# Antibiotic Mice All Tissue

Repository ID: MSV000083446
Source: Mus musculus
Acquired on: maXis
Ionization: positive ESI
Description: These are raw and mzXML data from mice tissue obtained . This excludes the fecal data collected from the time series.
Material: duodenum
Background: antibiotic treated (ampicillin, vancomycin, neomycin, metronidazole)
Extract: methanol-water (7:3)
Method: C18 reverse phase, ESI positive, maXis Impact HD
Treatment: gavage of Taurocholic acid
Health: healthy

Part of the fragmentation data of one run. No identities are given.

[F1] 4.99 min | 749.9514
peak_mz = 464.2800; relInt = 999
peak_mz = 465.2839; relInt = 298
peak_mz = 466.2827; relInt = 103
peak_mz = 482.2898; relInt = 257
peak_mz = 483.2931; relInt = 90
peak_mz = 484.2956; relInt = 29
peak_mz = 500.2988; relInt = 36

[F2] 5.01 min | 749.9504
peak_mz = 339.2648; relInt = 22
peak_mz = 462.2631; relInt = 21
peak_mz = 464.2787; relInt = 999
peak_mz = 465.2816; relInt = 343
peak_mz = 466.2806; relInt = 92
peak_mz = 467.2815; relInt = 23
peak_mz = 482.2901; relInt = 352
peak_mz = 483.2907; relInt = 115
peak_mz = 484.2866; relInt = 36
peak_mz = 500.3014; relInt = 68

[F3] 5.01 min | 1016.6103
peak_mz = 462.2617; relInt = 99
peak_mz = 464.2823; relInt = 999
peak_mz = 465.2839; relInt = 338
peak_mz = 480.2762; relInt = 92
peak_mz = 482.2935; relInt = 873
peak_mz = 483.2927; relInt = 247
peak_mz = 498.2901; relInt = 217
peak_mz = 500.3018; relInt = 439
peak_mz = 501.2977; relInt = 144
peak_mz = 516.3033; relInt = 190
peak_mz = 517.3275; relInt = 382
peak_mz = 518.3356; relInt = 147
peak_mz = 520.2539; relInt = 96
peak_mz = 522.2871; relInt = 185
peak_mz = 999.5908; relInt = 380
peak_mz = 1000.6121; relInt = 318
peak_mz = 1001.6118; relInt = 100
peak_mz = 1016.6082; relInt = 94

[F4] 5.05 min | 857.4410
peak_mz = 133.0595; relInt = 507
peak_mz = 187.1083; relInt = 187
peak_mz = 204.0968; relInt = 999
peak_mz = 227.1743; relInt = 200
peak_mz = 254.1506; relInt = 157
peak_mz = 272.1554; relInt = 163
peak_mz = 315.1254; relInt = 233
peak_mz = 333.1361; relInt = 509
peak_mz = 357.2479; relInt = 174
peak_mz = 385.2408; relInt = 316
peak_mz = 446.2238; relInt = 349
peak_mz = 464.2803; relInt = 962
peak_mz = 465.2767; relInt = 338
peak_mz = 466.2744; relInt = 159
peak_mz = 488.2795; relInt = 186
peak_mz = 498.2765; relInt = 193
peak_mz = 516.2832; relInt = 936
peak_mz = 816.3994; relInt = 209

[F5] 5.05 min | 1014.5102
peak_mz = 229.1568; relInt = 78
peak_mz = 462.2631; relInt = 79
peak_mz = 464.2801; relInt = 999
peak_mz = 465.2791; relInt = 357
peak_mz = 466.2720; relInt = 93
peak_mz = 480.2683; relInt = 75
peak_mz = 482.2873; relInt = 687
peak_mz = 483.2879; relInt = 372
peak_mz = 498.2762; relInt = 165
peak_mz = 499.2906; relInt = 70
peak_mz = 500.3001; relInt = 522
peak_mz = 516.2843; relInt = 288
peak_mz = 517.3187; relInt = 356
peak_mz = 518.3310; relInt = 78
peak_mz = 522.2892; relInt = 254
peak_mz = 999.5972; relInt = 274
peak_mz = 1000.5794; relInt = 127
peak_mz = 1001.6003; relInt = 74

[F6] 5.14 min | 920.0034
peak_mz = 189.1259; relInt = 35
peak_mz = 215.1400; relInt = 37
peak_mz = 230.1107; relInt = 999
peak_mz = 231.1169; relInt = 85
peak_mz = 301.1479; relInt = 539
peak_mz = 302.1530; relInt = 137
peak_mz = 345.2300; relInt = 45
peak_mz = 373.1540; relInt = 37
peak_mz = 462.2702; relInt = 50
peak_mz = 476.2437; relInt = 43
peak_mz = 480.2797; relInt = 45
peak_mz = 502.3004; relInt = 51
peak_mz = 538.2901; relInt = 47
peak_mz = 578.3028; relInt = 37
peak_mz = 589.3126; relInt = 90
peak_mz = 591.2365; relInt = 36
peak_mz = 596.2773; relInt = 48
peak_mz = 600.2895; relInt = 60

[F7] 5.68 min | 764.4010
peak_mz = 299.1377; relInt = 584
peak_mz = 300.1425; relInt = 141
peak_mz = 475.1689; relInt = 999
peak_mz = 476.1725; relInt = 379
peak_mz = 477.1757; relInt = 52
peak_mz = 761.3107; relInt = 24

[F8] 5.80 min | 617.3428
peak_mz = 84.0469; relInt = 999
peak_mz = 110.0730; relInt = 674
peak_mz = 129.1017; relInt = 658
peak_mz = 143.0810; relInt = 563
peak_mz = 143.1145; relInt = 801
peak_mz = 153.1031; relInt = 674
peak_mz = 183.1619; relInt = 587
peak_mz = 187.1466; relInt = 555
peak_mz = 200.1349; relInt = 738
peak_mz = 202.1228; relInt = 928
peak_mz = 229.1595; relInt = 983
peak_mz = 258.1071; relInt = 738
peak_mz = 300.1503; relInt = 579
peak_mz = 351.1990; relInt = 595
peak_mz = 462.2748; relInt = 698
peak_mz = 479.1932; relInt = 674
peak_mz = 557.2635; relInt = 619
peak_mz = 577.3134; relInt = 658

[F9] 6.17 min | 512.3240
peak_mz = 84.0792; relInt = 32
peak_mz = 86.0970; relInt = 28
peak_mz = 88.0992; relInt = 28
peak_mz = 104.1045; relInt = 425
peak_mz = 105.1115; relInt = 47
peak_mz = 114.0856; relInt = 29
peak_mz = 120.0790; relInt = 50
peak_mz = 121.1015; relInt = 47
peak_mz = 124.9975; relInt = 183
peak_mz = 143.0195; relInt = 29
peak_mz = 146.9592; relInt = 30
peak_mz = 147.1143; relInt = 32
peak_mz = 184.0688; relInt = 999
peak_mz = 202.1159; relInt = 28
peak_mz = 213.0828; relInt = 29
peak_mz = 231.9621; relInt = 29
peak_mz = 258.1042; relInt = 64
peak_mz = 329.2479; relInt = 43

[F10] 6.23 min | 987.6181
peak_mz = 104.1043; relInt = 71
peak_mz = 184.0680; relInt = 76
peak_mz = 476.3040; relInt = 37
peak_mz = 494.3139; relInt = 999
peak_mz = 495.3141; relInt = 271
peak_mz = 496.3235; relInt = 36
peak_mz = 597.4095; relInt = 21
peak_mz = 987.6215; relInt = 168

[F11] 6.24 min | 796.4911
peak_mz = 104.1044; relInt = 238
peak_mz = 105.1073; relInt = 21
peak_mz = 120.0778; relInt = 22
peak_mz = 129.1014; relInt = 22
peak_mz = 457.2221; relInt = 465
peak_mz = 458.2292; relInt = 117
peak_mz = 516.2941; relInt = 999
peak_mz = 517.2960; relInt = 266
peak_mz = 518.2956; relInt = 34

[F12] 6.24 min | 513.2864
peak_mz = 86.0940; relInt = 32
peak_mz = 104.1052; relInt = 715
peak_mz = 146.9775; relInt = 131
peak_mz = 177.0801; relInt = 23
peak_mz = 230.1068; relInt = 43
peak_mz = 311.2481; relInt = 79
peak_mz = 457.1238; relInt = 27
peak_mz = 457.2210; relInt = 999
peak_mz = 458.2246; relInt = 66
peak_mz = 473.1930; relInt = 20
peak_mz = 476.2348; relInt = 26
peak_mz = 476.2974; relInt = 28

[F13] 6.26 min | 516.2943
peak_mz = 81.0667; relInt = 42
peak_mz = 86.0934; relInt = 124
peak_mz = 104.1046; relInt = 893
peak_mz = 124.9970; relInt = 65
peak_mz = 145.1016; relInt = 33
peak_mz = 146.9777; relInt = 559
peak_mz = 184.0694; relInt = 889
peak_mz = 185.0740; relInt = 35
peak_mz = 199.1412; relInt = 33
peak_mz = 208.0605; relInt = 38
peak_mz = 311.2501; relInt = 303
peak_mz = 312.2516; relInt = 47
peak_mz = 333.2302; relInt = 34
peak_mz = 413.1860; relInt = 37
peak_mz = 457.2232; relInt = 999
peak_mz = 458.2293; relInt = 245
peak_mz = 459.2213; relInt = 41
peak_mz = 516.2938; relInt = 57

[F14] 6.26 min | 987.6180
peak_mz = 86.0953; relInt = 37
peak_mz = 104.1055; relInt = 124
peak_mz = 120.0791; relInt = 43
peak_mz = 129.0911; relInt = 27
peak_mz = 184.0706; relInt = 137
peak_mz = 201.1159; relInt = 28
peak_mz = 240.1340; relInt = 27
peak_mz = 244.0927; relInt = 46
peak_mz = 279.1602; relInt = 26
peak_mz = 312.1407; relInt = 32
peak_mz = 337.2339; relInt = 32
peak_mz = 337.2686; relInt = 157
peak_mz = 338.2664; relInt = 40
peak_mz = 476.3042; relInt = 59
peak_mz = 494.3122; relInt = 999
peak_mz = 495.3165; relInt = 364
peak_mz = 516.2956; relInt = 83
peak_mz = 987.6164; relInt = 132

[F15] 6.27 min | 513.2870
peak_mz = 86.0951; relInt = 41
peak_mz = 104.1048; relInt = 619
peak_mz = 129.0995; relInt = 55
peak_mz = 146.9775; relInt = 174
peak_mz = 213.1173; relInt = 21
peak_mz = 216.9808; relInt = 20
peak_mz = 219.2098; relInt = 21
peak_mz = 231.9675; relInt = 21
peak_mz = 311.2602; relInt = 47
peak_mz = 312.2535; relInt = 24
peak_mz = 319.2384; relInt = 33
peak_mz = 337.2650; relInt = 35
peak_mz = 339.2680; relInt = 22
peak_mz = 457.2209; relInt = 999
peak_mz = 458.2234; relInt = 83
peak_mz = 462.2601; relInt = 76
peak_mz = 476.3087; relInt = 29
peak_mz = 480.2721; relInt = 30

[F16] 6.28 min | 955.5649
peak_mz = 337.2679; relInt = 999
peak_mz = 338.2722; relInt = 248
peak_mz = 339.2693; relInt = 29
peak_mz = 478.2845; relInt = 297
peak_mz = 479.2890; relInt = 78

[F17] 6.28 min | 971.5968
peak_mz = 102.0534; relInt = 22
peak_mz = 104.1057; relInt = 130
peak_mz = 120.0808; relInt = 28
peak_mz = 129.1028; relInt = 23
peak_mz = 184.0714; relInt = 96
peak_mz = 234.1024; relInt = 23
peak_mz = 337.2714; relInt = 77
peak_mz = 338.2682; relInt = 20
peak_mz = 494.3183; relInt = 999
peak_mz = 495.3195; relInt = 187
peak_mz = 496.3238; relInt = 70
peak_mz = 500.2617; relInt = 21
peak_mz = 516.2990; relInt = 26

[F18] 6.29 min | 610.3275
peak_mz = 110.0596; relInt = 39
peak_mz = 122.0605; relInt = 200
peak_mz = 131.0824; relInt = 56
peak_mz = 135.1234; relInt = 44
peak_mz = 140.0695; relInt = 208
peak_mz = 158.0793; relInt = 330
peak_mz = 159.0837; relInt = 52
peak_mz = 176.0897; relInt = 210
peak_mz = 220.0327; relInt = 97
peak_mz = 263.2355; relInt = 41
peak_mz = 264.2047; relInt = 40
peak_mz = 294.0696; relInt = 87
peak_mz = 337.2698; relInt = 999
peak_mz = 338.2690; relInt = 158
peak_mz = 339.2701; relInt = 47
peak_mz = 538.2951; relInt = 44
peak_mz = 539.2906; relInt = 50
peak_mz = 556.2921; relInt = 68

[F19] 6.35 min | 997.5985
peak_mz = 184.0683; relInt = 510
peak_mz = 185.0710; relInt = 23
peak_mz = 520.3261; relInt = 999
peak_mz = 521.3298; relInt = 261
peak_mz = 522.3325; relInt = 43

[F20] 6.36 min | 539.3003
peak_mz = 86.0907; relInt = 34
peak_mz = 104.1040; relInt = 32
peak_mz = 129.0952; relInt = 25
peak_mz = 146.9767; relInt = 903
peak_mz = 184.0688; relInt = 307
peak_mz = 240.0946; relInt = 67
peak_mz = 337.2624; relInt = 468
peak_mz = 338.2709; relInt = 38
peak_mz = 359.2452; relInt = 71
peak_mz = 471.1456; relInt = 27
peak_mz = 473.1899; relInt = 27
peak_mz = 483.1593; relInt = 48
peak_mz = 483.2356; relInt = 999
peak_mz = 484.2430; relInt = 63

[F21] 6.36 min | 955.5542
peak_mz = 216.0575; relInt = 20
peak_mz = 337.2639; relInt = 325
peak_mz = 338.2681; relInt = 83
peak_mz = 417.2283; relInt = 26
peak_mz = 460.2697; relInt = 172
peak_mz = 461.2729; relInt = 39
peak_mz = 478.2795; relInt = 999
peak_mz = 479.2833; relInt = 244
peak_mz = 480.2862; relInt = 43
peak_mz = 482.3112; relInt = 25

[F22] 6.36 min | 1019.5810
peak_mz = 184.0679; relInt = 944
peak_mz = 185.0701; relInt = 56
peak_mz = 478.2816; relInt = 38
peak_mz = 483.2339; relInt = 29
peak_mz = 520.3241; relInt = 269
peak_mz = 521.3246; relInt = 74
peak_mz = 542.3059; relInt = 276
peak_mz = 543.3081; relInt = 86
peak_mz = 544.3250; relInt = 999
peak_mz = 545.3287; relInt = 196
peak_mz = 546.3317; relInt = 48

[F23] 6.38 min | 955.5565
peak_mz = 337.2658; relInt = 309
peak_mz = 338.2696; relInt = 74
peak_mz = 417.2302; relInt = 23
peak_mz = 460.2720; relInt = 161
peak_mz = 461.2750; relInt = 49
peak_mz = 478.2817; relInt = 999
peak_mz = 479.2845; relInt = 243
peak_mz = 480.2898; relInt = 42
peak_mz = 482.3141; relInt = 33

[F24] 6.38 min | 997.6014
peak_mz = 184.0691; relInt = 721
peak_mz = 185.0715; relInt = 31
peak_mz = 337.2635; relInt = 31
peak_mz = 478.2826; relInt = 85
peak_mz = 479.2819; relInt = 28
peak_mz = 500.2654; relInt = 28
peak_mz = 502.2797; relInt = 44
peak_mz = 502.3134; relInt = 31
peak_mz = 520.3284; relInt = 999
peak_mz = 521.3324; relInt = 299
peak_mz = 522.3362; relInt = 32
peak_mz = 524.2618; relInt = 32
peak_mz = 526.2881; relInt = 30

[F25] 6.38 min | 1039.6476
peak_mz = 104.1049; relInt = 69
peak_mz = 124.9991; relInt = 57
peak_mz = 184.0693; relInt = 999
peak_mz = 361.2523; relInt = 68
peak_mz = 478.2754; relInt = 115
peak_mz = 494.3097; relInt = 135
peak_mz = 502.2782; relInt = 80
peak_mz = 508.2892; relInt = 59
peak_mz = 520.3264; relInt = 498
peak_mz = 521.3294; relInt = 211
peak_mz = 522.3407; relInt = 61
peak_mz = 526.2758; relInt = 117
peak_mz = 542.3130; relInt = 216
peak_mz = 544.3223; relInt = 308
peak_mz = 548.2261; relInt = 56
peak_mz = 548.2744; relInt = 96
peak_mz = 566.3076; relInt = 236
peak_mz = 568.3226; relInt = 178

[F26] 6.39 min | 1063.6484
peak_mz = 86.0938; relInt = 51
peak_mz = 184.0688; relInt = 999
peak_mz = 313.2704; relInt = 46
peak_mz = 337.2667; relInt = 76
peak_mz = 478.2838; relInt = 87
peak_mz = 479.3003; relInt = 47
peak_mz = 520.3275; relInt = 422
peak_mz = 521.3318; relInt = 175
peak_mz = 531.2349; relInt = 52
peak_mz = 542.3087; relInt = 61
peak_mz = 544.3269; relInt = 562
peak_mz = 545.3287; relInt = 174
peak_mz = 566.3079; relInt = 156
peak_mz = 568.3281; relInt = 113
peak_mz = 590.3182; relInt = 56
peak_mz = 591.3188; relInt = 73
peak_mz = 1005.6559; relInt = 46
peak_mz = 1063.6569; relInt = 191

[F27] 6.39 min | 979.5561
peak_mz = 184.0680; relInt = 34
peak_mz = 216.0567; relInt = 45
peak_mz = 287.2307; relInt = 40
peak_mz = 330.2732; relInt = 34
peak_mz = 337.2657; relInt = 293
peak_mz = 338.2696; relInt = 69
peak_mz = 361.2656; relInt = 345
peak_mz = 362.2686; relInt = 79
peak_mz = 460.2712; relInt = 168
peak_mz = 461.2793; relInt = 32
peak_mz = 478.2820; relInt = 783
peak_mz = 479.2855; relInt = 198
peak_mz = 484.2698; relInt = 197
peak_mz = 485.2767; relInt = 50
peak_mz = 500.2617; relInt = 103
peak_mz = 502.2804; relInt = 999
peak_mz = 503.2830; relInt = 231
peak_mz = 504.2874; relInt = 62

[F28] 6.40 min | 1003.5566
peak_mz = 184.0709; relInt = 89
peak_mz = 216.0604; relInt = 71
peak_mz = 337.2625; relInt = 58
peak_mz = 361.2649; relInt = 298
peak_mz = 362.2706; relInt = 141
peak_mz = 385.2685; relInt = 72
peak_mz = 478.2836; relInt = 155
peak_mz = 479.2854; relInt = 50
peak_mz = 484.2710; relInt = 181
peak_mz = 500.2638; relInt = 118
peak_mz = 501.2549; relInt = 53
peak_mz = 502.2827; relInt = 999
peak_mz = 503.2365; relInt = 54
peak_mz = 503.2815; relInt = 296
peak_mz = 504.2874; relInt = 67
peak_mz = 524.2700; relInt = 140
peak_mz = 525.2603; relInt = 72
peak_mz = 526.2862; relInt = 200

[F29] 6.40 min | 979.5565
peak_mz = 120.0768; relInt = 86
peak_mz = 129.0986; relInt = 140
peak_mz = 173.0166; relInt = 92
peak_mz = 184.0623; relInt = 76
peak_mz = 313.2655; relInt = 135
peak_mz = 337.2654; relInt = 166
peak_mz = 361.2660; relInt = 423
peak_mz = 362.2681; relInt = 88
peak_mz = 460.2711; relInt = 100
peak_mz = 478.2841; relInt = 650
peak_mz = 479.2881; relInt = 223
peak_mz = 484.2796; relInt = 180
peak_mz = 500.2664; relInt = 188
peak_mz = 501.2651; relInt = 162
peak_mz = 502.2826; relInt = 999
peak_mz = 503.2835; relInt = 319
peak_mz = 526.2994; relInt = 83
peak_mz = 527.3040; relInt = 85

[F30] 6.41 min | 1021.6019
peak_mz = 104.1042; relInt = 80
peak_mz = 184.0680; relInt = 999
peak_mz = 216.0990; relInt = 81
peak_mz = 229.1545; relInt = 134
peak_mz = 270.0768; relInt = 83
peak_mz = 313.2656; relInt = 415
peak_mz = 494.3111; relInt = 97
peak_mz = 502.2830; relInt = 205
peak_mz = 518.3104; relInt = 76
peak_mz = 520.3271; relInt = 941
peak_mz = 521.3303; relInt = 223
peak_mz = 524.2712; relInt = 220
peak_mz = 542.2347; relInt = 88
peak_mz = 542.3101; relInt = 249
peak_mz = 544.3282; relInt = 253
peak_mz = 544.3711; relInt = 84
peak_mz = 555.2701; relInt = 103
peak_mz = 938.4816; relInt = 83
